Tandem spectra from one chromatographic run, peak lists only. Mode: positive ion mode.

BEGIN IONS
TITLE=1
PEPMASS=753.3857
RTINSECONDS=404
693.381 100
751.434 99
634.362 41
691.390 40
513.311 39
573.342 39
453.309 36
750.425 36
633.368 34
751.525 34
750.520 30
749.445 29
454.304 28
694.380 26
514.331 25
751.325 25
283.260 24
513.338 24
313.285 23
692.394 22
269.224 22
750.556 21
325.280 21
394.289 21
734.531 20
690.408 20
155.097 20
216.177 19
END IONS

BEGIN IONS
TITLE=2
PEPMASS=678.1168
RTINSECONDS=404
89.062 100
619.362 45
676.474 43
499.302 41
672.429 34
559.325 34
350.236 31
133.085 30
87.042 29
357.271 28
241.253 26
518.302 26
674.413 26
407.197 25
579.796 25
243.153 25
676.127 25
112.124 23
175.143 23
501.276 23
673.105 23
129.071 22
273.217 22
675.063 22
121.099 22
439.281 22
161.128 21
177.126 21
END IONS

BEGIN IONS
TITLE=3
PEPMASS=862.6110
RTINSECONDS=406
255.232 100
862.612 41
256.235 19
133.085 10
89.056 8
263.173 4
332.174 4
659.328 3
845.587 3
247.202 3
850.016 3
299.262 3
383.307 3
745.469 3
168.100 3
387.307 3
842.163 3
711.426 3
419.242 2
555.399 2
639.361 2
642.055 2
696.907 2
683.425 2
858.612 2
307.266 2
314.271 2
546.236 2
END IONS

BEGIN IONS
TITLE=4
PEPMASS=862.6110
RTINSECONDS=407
255.231 100
862.612 78
89.059 11
256.235 10
133.085 8
177.110 7
845.588 6
859.518 2
END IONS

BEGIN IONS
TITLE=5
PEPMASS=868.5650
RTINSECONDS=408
868.567 100
255.230 16
866.612 8
864.612 7
256.236 6
133.085 6
865.668 5
535.078 5
305.252 5
840.874 4
725.415 4
864.468 4
627.379 4
228.203 4
256.208 3
269.199 3
749.450 3
841.134 3
353.025 3
505.369 3
134.090 3
159.111 3
266.171 3
607.325 3
151.115 3
662.438 3
753.405 3
213.167 3
END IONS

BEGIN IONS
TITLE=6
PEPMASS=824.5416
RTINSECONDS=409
824.543 100
256.236 9
255.231 6
257.236 5
820.589 5
89.058 3
133.087 3
595.308 3
131.072 2
177.112 2
821.589 2
595.347 2
822.506 2
790.525 2
769.436 2
820.493 2
821.477 2
803.578 2
716.741 2
551.300 2
643.371 2
460.281 1
822.023 1
255.163 1
587.346 1
382.033 1
523.344 1
789.457 1
END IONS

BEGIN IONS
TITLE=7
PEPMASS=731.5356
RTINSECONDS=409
255.231 100
256.235 19
731.535 13
133.085 5
713.498 5
89.060 5
257.240 3
177.114 2
END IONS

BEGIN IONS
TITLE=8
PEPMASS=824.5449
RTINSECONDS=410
824.541 100
255.232 7
256.237 6
595.332 5
763.403 5
133.085 5
821.600 5
820.591 4
822.483 4
822.574 3
821.418 3
803.594 3
257.239 3
283.109 3
245.132 2
495.793 2
743.013 2
761.104 2
164.918 2
822.018 2
707.378 2
159.118 2
227.207 2
403.280 2
643.343 2
644.387 2
141.003 2
147.119 2
END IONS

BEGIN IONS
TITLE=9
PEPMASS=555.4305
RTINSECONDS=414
255.231 100
256.235 15
537.399 15
555.429 5
538.400 4
133.086 3
553.339 2
89.061 2
END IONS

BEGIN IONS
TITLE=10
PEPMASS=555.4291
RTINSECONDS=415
255.232 100
256.235 17
537.398 14
555.429 5
538.402 5
133.086 3
89.061 3
257.238 2
END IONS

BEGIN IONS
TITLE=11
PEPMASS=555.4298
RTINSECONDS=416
255.232 100
256.235 17
537.401 12
555.432 6
538.399 4
133.086 3
257.238 2
89.060 2
553.333 2
END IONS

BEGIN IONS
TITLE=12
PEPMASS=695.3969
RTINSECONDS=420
695.404 100
227.200 55
215.126 34
89.058 26
522.517 26
552.535 23
133.086 18
635.383 16
692.441 14
633.365 12
523.512 11
456.312 11
637.391 11
256.264 11
349.651 11
693.382 11
575.361 10
604.893 10
359.228 9
255.234 9
521.238 9
691.447 9
276.156 8
135.119 8
299.189 8
463.280 8
228.199 8
257.172 8
END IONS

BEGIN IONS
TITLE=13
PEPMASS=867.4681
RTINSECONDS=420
867.477 100
865.489 70
865.541 40
688.411 27
747.436 20
567.358 18
627.388 17
863.508 17
864.533 17
687.410 16
138.139 13
299.256 13
805.472 13
629.400 12
864.041 11
804.462 11
683.419 11
787.512 11
807.454 10
283.172 10
343.204 10
863.436 10
151.145 10
447.294 9
166.089 9
277.200 9
568.347 9
710.407 9
END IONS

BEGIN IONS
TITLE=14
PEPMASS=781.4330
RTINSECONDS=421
781.440 100
779.460 78
777.500 68
779.510 56
778.501 51
778.444 33
721.418 32
601.381 25
481.330 23
177.114 21
722.425 20
541.353 19
777.443 19
719.445 19
247.199 18
659.410 18
494.010 18
712.797 17
133.084 17
400.330 16
661.386 16
482.336 16
602.381 15
778.017 14
770.426 14
81.073 13
132.090 12
255.209 12
END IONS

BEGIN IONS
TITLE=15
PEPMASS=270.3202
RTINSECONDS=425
270.316 100
199.133 9
251.229 8
95.078 7
201.019 6
244.126 6
END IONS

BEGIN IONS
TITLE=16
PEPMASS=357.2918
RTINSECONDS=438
221.159 100
339.300 98
85.044 96
140.080 94
109.100 91
201.092 91
201.168 89
107.050 87
133.101 85
137.081 85
117.073 83
118.087 83
247.161 83
288.919 79
355.253 77
340.276 74
96.088 70
79.053 68
159.115 68
218.200 68
231.205 68
263.141 68
101.057 64
149.130 62
160.115 62
313.292 62
333.307 62
355.305 62
END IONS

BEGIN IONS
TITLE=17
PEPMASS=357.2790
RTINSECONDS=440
357.281 100
161.136 18
247.173 17
189.162 16
109.098 14
243.178 14
267.070 14
149.129 13
195.122 13
300.792 12
105.072 11
205.197 10
88.075 10
113.078 10
147.115 10
159.115 10
83.084 9
97.064 9
125.131 9
95.090 8
133.101 8
296.302 8
332.307 8
355.191 8
215.181 8
309.243 8
225.159 8
261.182 8
END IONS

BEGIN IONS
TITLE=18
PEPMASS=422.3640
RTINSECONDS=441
89.061 100
373.338 80
81.069 73
195.126 67
223.115 67
134.086 62
420.208 62
259.061 58
363.243 53
419.275 49
356.736 44
420.432 40
END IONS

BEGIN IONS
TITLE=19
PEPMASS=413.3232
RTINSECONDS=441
413.323 100
107.090 11
311.107 11
275.280 10
103.040 10
247.217 9
357.277 8
125.132 7
411.314 7
358.167 6
410.469 6
246.171 6
85.064 5
215.089 5
350.718 5
END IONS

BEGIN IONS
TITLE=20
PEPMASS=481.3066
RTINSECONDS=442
481.308 100
283.264 56
284.267 26
442.242 8
133.087 8
437.903 7
186.996 7
479.338 7
227.199 7
166.087 7
199.150 6
351.192 6
90.062 6
137.134 6
479.208 5
171.141 5
415.752 5
470.317 5
225.179 5
309.198 5
424.369 5
284.239 4
313.281 4
463.205 4
175.134 4
283.225 4
419.224 4
423.866 4
END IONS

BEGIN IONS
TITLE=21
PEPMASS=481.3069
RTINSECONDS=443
481.307 100
283.260 29
479.340 20
479.378 11
194.160 9
479.291 9
283.229 8
145.103 8
462.287 8
131.073 8
239.239 8
85.030 7
183.080 7
282.050 7
284.268 7
111.113 7
382.330 7
395.329 6
311.303 6
201.110 6
146.093 5
419.307 5
479.453 5
97.093 5
448.402 4
END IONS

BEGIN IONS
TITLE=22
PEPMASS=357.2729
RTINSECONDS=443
357.276 100
355.242 13
159.118 13
121.102 12
247.172 12
332.305 11
261.182 10
167.108 10
119.073 9
129.068 9
241.196 9
123.123 8
181.126 8
279.214 8
86.103 7
137.131 7
149.132 7
164.117 7
276.209 7
98.069 7
177.123 7
148.084 6
230.868 5
321.260 5
260.995 5
355.299 5
229.157 4
END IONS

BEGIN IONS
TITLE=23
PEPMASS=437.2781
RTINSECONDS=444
98.984 100
437.282 82
283.265 23
284.274 14
116.995 13
324.197 13
219.069 10
214.017 10
434.759 10
267.160 8
240.277 8
418.273 7
166.168 7
221.110 7
285.264 6
401.051 6
242.141 5
435.293 5
198.125 5
237.064 5
END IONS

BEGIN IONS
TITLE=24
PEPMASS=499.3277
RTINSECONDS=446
499.325 100
496.573 21
497.350 19
121.099 18
457.345 14
283.268 12
497.283 11
227.197 11
309.217 10
171.118 9
425.348 9
149.096 9
153.084 8
177.107 8
496.338 8
496.970 8
259.257 7
379.323 7
496.829 7
175.095 7
349.282 7
81.067 7
145.079 7
261.259 7
381.255 7
162.904 6
203.127 6
458.343 6
END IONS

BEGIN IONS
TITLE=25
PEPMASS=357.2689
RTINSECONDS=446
247.174 100
81.070 80
233.157 76
215.180 67
355.249 67
172.111 66
275.206 59
187.109 57
135.119 56
217.194 53
75.024 51
147.087 50
332.301 50
163.150 49
118.075 46
164.150 46
340.204 46
84.085 44
101.057 44
214.164 44
187.149 43
161.122 41
235.236 41
296.314 39
355.284 39
149.098 37
283.178 37
107.081 34
END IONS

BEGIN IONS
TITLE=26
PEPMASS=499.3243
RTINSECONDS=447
499.326 100
497.454 9
496.342 8
203.184 8
497.351 7
199.120 7
272.075 6
337.888 6
373.990 6
479.299 5
87.050 5
481.346 5
176.150 5
227.064 5
374.336 5
253.248 4
89.063 4
497.251 4
102.063 4
321.292 4
103.074 4
203.128 4
424.255 4
135.120 4
175.131 4
198.085 4
333.073 4
457.066 4
END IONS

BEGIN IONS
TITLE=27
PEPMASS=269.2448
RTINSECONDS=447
153.128 100
233.237 80
121.105 67
178.156 67
116.081 65
85.098 59
136.119 59
183.175 59
157.127 57
149.128 52
151.148 48
137.134 35
END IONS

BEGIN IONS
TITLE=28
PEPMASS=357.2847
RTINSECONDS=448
357.281 100
177.162 14
195.140 14
355.253 13
355.222 13
201.160 9
175.150 9
355.351 9
163.144 8
261.186 8
135.115 8
182.155 7
187.135 7
209.152 7
334.298 7
147.088 7
95.086 7
113.861 7
193.118 7
297.281 7
311.306 7
339.272 7
81.069 6
83.082 6
96.090 6
165.089 6
236.142 6
148.117 6
END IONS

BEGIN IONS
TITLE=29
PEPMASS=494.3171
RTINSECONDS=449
283.262 100
494.314 52
284.267 51
89.062 27
309.274 26
256.235 24
177.108 18
166.094 18
253.201 18
255.305 17
189.168 16
255.228 16
111.074 16
263.238 16
155.009 15
164.106 15
193.157 15
232.003 14
283.175 14
241.100 13
242.290 13
292.827 12
376.316 12
483.348 12
299.237 12
314.250 12
491.488 12
435.339 11
END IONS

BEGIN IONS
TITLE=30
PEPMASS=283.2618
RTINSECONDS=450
283.259 100
172.148 14
223.168 10
138.123 8
209.192 6
END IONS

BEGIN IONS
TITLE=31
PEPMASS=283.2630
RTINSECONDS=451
283.266 100
111.114 20
233.901 16
125.093 14
169.200 13
185.132 11
171.056 11
281.332 10
224.879 10
133.082 8
210.895 8
122.104 7
265.254 7
END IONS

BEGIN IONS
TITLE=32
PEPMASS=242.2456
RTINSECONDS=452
85.105 100
93.876 81
182.188 67
END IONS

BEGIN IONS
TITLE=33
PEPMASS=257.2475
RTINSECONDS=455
257.245 100
173.148 14
75.044 14
85.100 12
111.117 10
83.048 9
99.119 8
97.099 7
117.087 7
139.149 7
95.082 7
201.184 7
103.074 6
112.083 6
101.059 5
175.065 5
107.087 5
121.098 5
111.083 5
174.161 5
185.159 5
81.071 5
83.086 5
195.165 5
98.106 4
104.080 4
END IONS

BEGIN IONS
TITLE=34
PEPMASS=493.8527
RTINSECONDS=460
283.263 100
284.271 27
133.083 26
221.138 14
210.123 12
477.377 12
177.109 11
276.164 10
89.058 9
83.090 8
278.228 7
291.210 7
175.135 7
373.218 7
232.134 7
485.832 7
117.090 6
272.254 6
283.174 6
362.232 6
485.326 6
143.103 6
123.080 5
124.083 5
207.044 5
447.343 5
271.064 5
331.174 5
END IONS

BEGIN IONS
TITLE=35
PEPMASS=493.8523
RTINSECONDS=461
89.059 100
283.257 100
373.202 85
133.083 69
177.110 69
117.093 68
284.263 62
211.127 51
127.128 49
459.279 48
477.379 46
271.060 42
199.122 41
107.067 40
111.129 38
483.368 38
313.312 37
399.274 36
265.165 35
344.120 35
144.076 34
247.057 34
282.194 34
390.808 34
491.885 34
232.129 33
99.113 31
165.088 31
END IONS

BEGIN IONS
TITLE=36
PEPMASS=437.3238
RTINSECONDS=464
437.326 100
98.984 51
267.165 7
352.821 4
283.084 3
434.367 3
379.219 3
434.452 3
319.258 3
145.101 3
269.815 3
116.995 3
161.133 2
375.321 2
297.146 2
435.361 2
85.103 2
228.999 2
399.322 2
149.135 2
430.516 2
END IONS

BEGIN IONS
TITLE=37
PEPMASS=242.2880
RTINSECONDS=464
85.101 100
100.122 30
150.133 27
END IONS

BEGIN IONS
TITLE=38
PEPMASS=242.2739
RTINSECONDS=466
85.101 100
141.164 85
207.048 54
86.104 33
END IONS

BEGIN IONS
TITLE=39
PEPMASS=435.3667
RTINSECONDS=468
98.984 100
433.460 7
183.000 6
267.171 6
109.045 6
433.298 6
213.013 5
135.081 5
97.100 5
194.992 5
197.010 4
306.206 4
400.346 4
228.985 3
399.224 3
157.115 3
406.399 3
END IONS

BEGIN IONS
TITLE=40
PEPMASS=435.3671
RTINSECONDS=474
98.983 100
232.993 11
103.905 10
98.955 9
194.997 9
229.007 8
376.371 8
85.098 7
366.248 6
113.057 6
116.992 6
282.099 5
435.373 5
179.006 5
284.084 5
362.752 5
413.343 5
433.330 5
173.038 4
432.392 4
433.283 4
433.399 4
239.077 4
378.236 4
END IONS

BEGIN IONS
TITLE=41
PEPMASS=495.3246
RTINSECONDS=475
495.323 100
311.294 60
98.985 15
89.062 13
313.309 13
261.175 11
198.105 7
97.103 6
124.075 5
151.074 5
312.302 5
396.697 5
283.251 5
267.268 5
320.228 5
325.213 5
133.079 5
477.270 5
465.071 4
492.494 4
373.309 4
165.086 4
177.111 4
265.157 4
392.258 4
175.150 4
351.200 4
136.932 4
END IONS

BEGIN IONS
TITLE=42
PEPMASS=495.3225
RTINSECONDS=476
495.323 100
311.296 40
492.429 9
267.269 6
98.984 6
89.058 6
493.504 6
133.083 5
141.163 5
210.117 4
284.685 4
312.305 4
276.157 4
493.459 4
87.047 4
231.149 4
266.164 3
310.306 3
311.241 3
223.164 3
284.816 3
347.289 3
448.298 3
486.208 3
492.501 3
209.131 3
283.179 3
481.350 3
END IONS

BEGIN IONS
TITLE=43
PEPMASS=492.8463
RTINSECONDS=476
311.295 100
89.062 34
87.042 27
351.222 27
474.477 26
473.320 24
117.055 23
312.295 23
397.245 22
443.871 21
303.086 20
447.998 20
149.131 18
223.163 18
283.057 18
297.291 18
192.060 16
157.120 16
270.324 16
313.297 16
117.091 15
446.474 15
227.063 15
267.198 14
133.085 13
228.203 13
409.267 13
432.424 13
END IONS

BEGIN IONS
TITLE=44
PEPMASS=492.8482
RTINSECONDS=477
311.301 100
171.111 52
269.048 37
319.236 29
214.151 27
177.110 26
109.107 25
305.283 22
268.266 22
383.857 22
272.192 21
89.064 20
156.017 19
221.099 19
473.489 19
430.386 18
139.106 16
154.080 16
364.837 16
307.110 15
312.292 15
125.135 14
271.057 14
458.700 14
269.303 13
435.307 13
302.301 12
END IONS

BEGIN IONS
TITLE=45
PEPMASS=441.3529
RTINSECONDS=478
441.356 100
438.500 9
439.500 7
87.041 7
262.175 7
377.205 7
439.231 7
298.221 6
109.097 6
267.252 5
311.295 5
165.096 5
439.343 5
205.104 5
95.084 4
381.342 4
403.367 4
439.407 4
423.363 4
243.097 4
338.340 4
379.307 4
END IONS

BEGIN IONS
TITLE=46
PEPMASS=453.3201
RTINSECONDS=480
453.315 100
98.985 18
451.408 14
450.436 11
89.057 10
102.068 7
311.292 7
311.224 7
242.272 6
296.296 5
283.180 4
310.246 4
451.229 4
451.328 4
435.354 4
437.330 4
313.279 3
418.279 3
END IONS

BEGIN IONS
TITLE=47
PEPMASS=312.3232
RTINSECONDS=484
312.327 100
310.302 20
266.167 9
130.126 8
165.126 7
181.154 7
247.207 6
305.905 6
88.073 5
END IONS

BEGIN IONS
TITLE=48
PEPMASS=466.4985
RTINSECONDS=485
87.042 100
173.215 97
463.409 97
288.120 92
89.060 86
147.115 86
271.059 86
270.278 83
464.304 83
172.170 75
464.441 69
345.212 67
239.155 56
375.130 56
449.339 50
177.109 47
223.072 44
END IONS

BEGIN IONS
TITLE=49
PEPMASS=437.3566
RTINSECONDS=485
98.984 100
116.997 11
123.112 9
147.104 7
133.083 7
270.099 7
212.978 6
196.029 6
145.086 6
435.386 4
435.298 4
180.927 4
END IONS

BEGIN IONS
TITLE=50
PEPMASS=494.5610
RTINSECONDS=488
494.565 100
98.982 6
267.178 5
435.180 5
463.189 5
492.418 5
85.100 4
177.166 4
433.323 4
140.046 4
262.255 4
214.176 4
476.495 4
93.071 4
349.150 4
155.005 4
242.062 4
491.490 4
163.108 3
269.036 3
311.292 3
435.372 3
281.294 3
271.059 3
398.354 3
206.110 3
154.051 3
236.126 3
END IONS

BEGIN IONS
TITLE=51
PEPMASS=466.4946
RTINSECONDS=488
464.454 100
102.092 89
464.415 87
434.454 82
203.132 76
282.277 76
205.104 69
243.254 69
230.240 62
236.081 60
118.084 58
254.286 58
422.334 58
252.265 56
271.058 56
254.211 53
321.347 53
87.044 49
268.294 49
415.435 49
410.322 47
85.101 44
98.986 44
310.976 42
333.280 42
449.335 42
367.349 40
447.384 40
END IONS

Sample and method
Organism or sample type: Homo sapiens
MS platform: maXis
Study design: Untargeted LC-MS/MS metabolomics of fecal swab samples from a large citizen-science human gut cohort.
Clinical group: unhealthy (not otherwise specified)
Extract: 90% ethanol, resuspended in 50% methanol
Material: feces
Data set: AmericanGut3K dataset
MassIVE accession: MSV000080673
